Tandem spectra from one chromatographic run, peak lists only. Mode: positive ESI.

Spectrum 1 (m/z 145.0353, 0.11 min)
mz_values = [122.0194, 121.9662, 120.9810, 102.9704, 84.9599]
intensity_values = [40, 9, 11, 24, 100]

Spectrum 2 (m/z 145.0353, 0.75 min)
mz_values = [122.0194, 121.9662, 120.9809, 102.9704, 84.9599]
intensity_values = [48, 7, 13, 25, 100]

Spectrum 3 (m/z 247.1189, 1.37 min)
mz_values = [247.1190, 224.9275, 175.0747, 81.1173]
intensity_values = [100, 12, 11, 3]

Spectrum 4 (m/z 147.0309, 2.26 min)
mz_values = [142.0257, 124.0150, 123.9644, 123.0227, 122.0196, 120.0235, 106.9633, 97.0076, 88.9527, 84.9598, 64.9277]
intensity_values = [13, 89, 100, 10, 19, 5, 10, 23, 36, 24, 15]

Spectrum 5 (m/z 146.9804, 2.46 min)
mz_values = [142.0257, 130.0079, 124.0149, 123.9643, 123.0227, 122.0191, 120.0235, 106.9631, 97.0077, 92.0181, 88.9528, 84.9599, 64.9277]
intensity_values = [15, 4, 85, 100, 11, 18, 5, 8, 17, 4, 27, 26, 12]

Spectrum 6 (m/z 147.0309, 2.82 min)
mz_values = [142.0256, 124.0151, 123.9646, 123.0224, 122.0195, 105.9541, 97.0077, 92.0182, 88.9527, 84.9599, 64.9277]
intensity_values = [10, 72, 100, 8, 19, 10, 10, 4, 17, 18, 12]

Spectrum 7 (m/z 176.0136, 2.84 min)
mz_values = [176.0130, 158.9614, 158.0036, 153.9558, 151.9380, 146.9614, 135.9456, 128.9510, 125.9612, 125.0027, 106.9920, 97.0078, 88.9686, 87.0444, 84.9599, 55.9350]
intensity_values = [17, 5, 26, 14, 5, 49, 18, 41, 6, 100, 42, 20, 6, 4, 6, 19]

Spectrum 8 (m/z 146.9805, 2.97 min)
mz_values = [142.0258, 124.0150, 123.9644, 123.0228, 122.0193, 120.0236, 106.9632, 105.9539, 97.0077, 88.9526, 84.9598, 64.9277]
intensity_values = [10, 91, 100, 8, 26, 4, 4, 9, 14, 22, 24, 19]

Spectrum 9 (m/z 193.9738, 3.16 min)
mz_values = [135.0441, 107.0491, 58.0656]
intensity_values = [100, 5, 28]

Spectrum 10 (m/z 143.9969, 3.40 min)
mz_values = [122.0193, 121.9663, 120.9809, 120.0237, 102.9703, 88.0233, 84.9599, 79.0181, 70.0129, 56.9653]
intensity_values = [23, 13, 9, 6, 20, 64, 83, 100, 13, 11]

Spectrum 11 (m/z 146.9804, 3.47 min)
mz_values = [142.0254, 124.0150, 123.9645, 123.0227, 122.0190, 105.9539, 97.0077, 88.9528, 84.9599, 83.0130, 64.9277]
intensity_values = [9, 69, 100, 7, 14, 10, 12, 15, 17, 11, 14]

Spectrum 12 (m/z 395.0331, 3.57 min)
mz_values = [386.0522, 385.0494, 370.0262, 368.0421, 367.0389, 349.0253]
intensity_values = [9, 100, 11, 7, 63, 7]

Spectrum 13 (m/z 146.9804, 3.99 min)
mz_values = [142.0256, 124.0151, 123.9645, 122.0191, 105.9540, 102.9705, 97.0077, 88.9527, 84.9598, 83.0131, 64.9277]
intensity_values = [9, 63, 100, 10, 9, 6, 5, 9, 16, 6, 17]

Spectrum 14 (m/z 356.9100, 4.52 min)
mz_values = [301.6804, 300.1004, 288.9222, 220.9353, 126.8849, 110.0194, 90.9768, 75.9713]
intensity_values = [5, 5, 16, 39, 5, 4, 100, 4]

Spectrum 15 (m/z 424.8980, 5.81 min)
mz_values = [288.9226, 220.9350, 93.5268, 90.9768, 75.1873]
intensity_values = [28, 64, 4, 100, 4]

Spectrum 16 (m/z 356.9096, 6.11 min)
mz_values = [288.9214, 220.9350, 158.9637, 90.9767]
intensity_values = [22, 52, 5, 100]

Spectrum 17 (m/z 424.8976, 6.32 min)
mz_values = [375.3696, 288.9216, 222.8168, 220.9348, 90.9768]
intensity_values = [4, 29, 5, 59, 100]

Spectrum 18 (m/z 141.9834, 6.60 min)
mz_values = [113.9637, 88.0232, 79.0181, 70.0129, 56.9653]
intensity_values = [5, 63, 100, 15, 7]

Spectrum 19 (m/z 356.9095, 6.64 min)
mz_values = [288.9214, 220.9345, 90.9767]
intensity_values = [16, 48, 100]

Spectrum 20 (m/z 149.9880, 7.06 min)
mz_values = [146.9755, 144.9822, 140.9514, 131.9744, 128.0195, 126.9719, 122.0194, 118.0351, 113.9639, 112.9665, 111.9681, 100.0243, 98.0139, 96.0094, 95.0309, 87.0042, 86.0066, 67.9353]
intensity_values = [5, 27, 19, 23, 42, 57, 5, 6, 35, 6, 6, 10, 7, 17, 7, 100, 20, 52]

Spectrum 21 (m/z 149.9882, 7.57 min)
mz_values = [146.9742, 144.9825, 140.9511, 131.9744, 128.0193, 126.9720, 113.9638, 112.9667, 100.0244, 98.0136, 96.0092, 95.0312, 87.0042, 86.0067, 67.9352]
intensity_values = [4, 20, 15, 24, 23, 28, 34, 4, 4, 14, 6, 6, 100, 13, 33]

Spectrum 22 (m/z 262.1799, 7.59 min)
mz_values = [262.1800, 242.2805, 90.9767, 80.9480, 79.0743, 78.9935, 59.0724, 58.0657, 55.9117]
intensity_values = [69, 6, 100, 6, 6, 4, 5, 22, 5]

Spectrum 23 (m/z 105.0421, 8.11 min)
mz_values = [105.0449, 102.8860, 80.0871, 64.0161, 61.0565, 60.9581, 58.0656, 52.0038]
intensity_values = [94, 5, 6, 100, 5, 14, 75, 5]

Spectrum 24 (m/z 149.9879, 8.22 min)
mz_values = [144.9823, 140.9510, 131.9747, 128.0193, 126.9721, 113.9639, 112.9665, 110.0196, 98.0137, 96.0089, 87.0041, 86.0062, 80.9477, 77.9989, 68.9428, 67.9353]
intensity_values = [7, 9, 24, 8, 27, 27, 8, 7, 11, 5, 100, 6, 6, 5, 7, 33]

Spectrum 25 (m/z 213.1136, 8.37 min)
mz_values = [213.1138, 149.9404, 88.0758, 64.0165]
intensity_values = [100, 13, 19, 3]

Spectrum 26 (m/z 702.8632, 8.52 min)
mz_values = [379.7007, 362.9260, 275.7845, 226.9518, 223.0993, 184.0741, 158.9642, 90.9767, 60.9907]
intensity_values = [8, 12, 6, 100, 6, 10, 69, 53, 6]

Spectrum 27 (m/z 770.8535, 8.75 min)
mz_values = [362.9278, 264.8295, 226.9518, 158.9639, 132.9352, 131.9849, 90.9767, 80.9196, 76.0278, 67.9961]
intensity_values = [9, 9, 100, 56, 6, 6, 50, 6, 6, 6]

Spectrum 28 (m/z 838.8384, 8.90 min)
mz_values = [720.2569, 628.5386, 430.9130, 362.9273, 226.9514, 174.0092, 169.0753, 158.9644, 90.9767, 74.9748, 50.0737]
intensity_values = [8, 8, 9, 10, 100, 7, 8, 48, 18, 6, 6]

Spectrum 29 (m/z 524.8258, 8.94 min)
mz_values = [320.8643, 252.8761, 185.8900, 184.8891, 90.9768]
intensity_values = [42, 74, 5, 100, 7]

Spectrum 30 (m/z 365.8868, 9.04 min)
mz_values = [354.1025, 337.2808, 320.8335, 184.8889, 158.9649, 131.0880, 129.9875, 90.9766, 80.9480, 62.9822]
intensity_values = [6, 5, 6, 85, 8, 5, 100, 49, 25, 31]

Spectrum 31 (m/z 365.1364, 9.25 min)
mz_values = [365.1352, 184.8893, 158.9643, 129.9876, 90.9767, 62.9821]
intensity_values = [32, 13, 5, 100, 24, 27]

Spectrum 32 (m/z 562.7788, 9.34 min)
mz_values = [312.0500, 226.9510, 211.2359, 158.9644, 129.9879, 105.9221, 90.9767]
intensity_values = [4, 19, 4, 49, 6, 4, 100]

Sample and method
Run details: blank or medium control
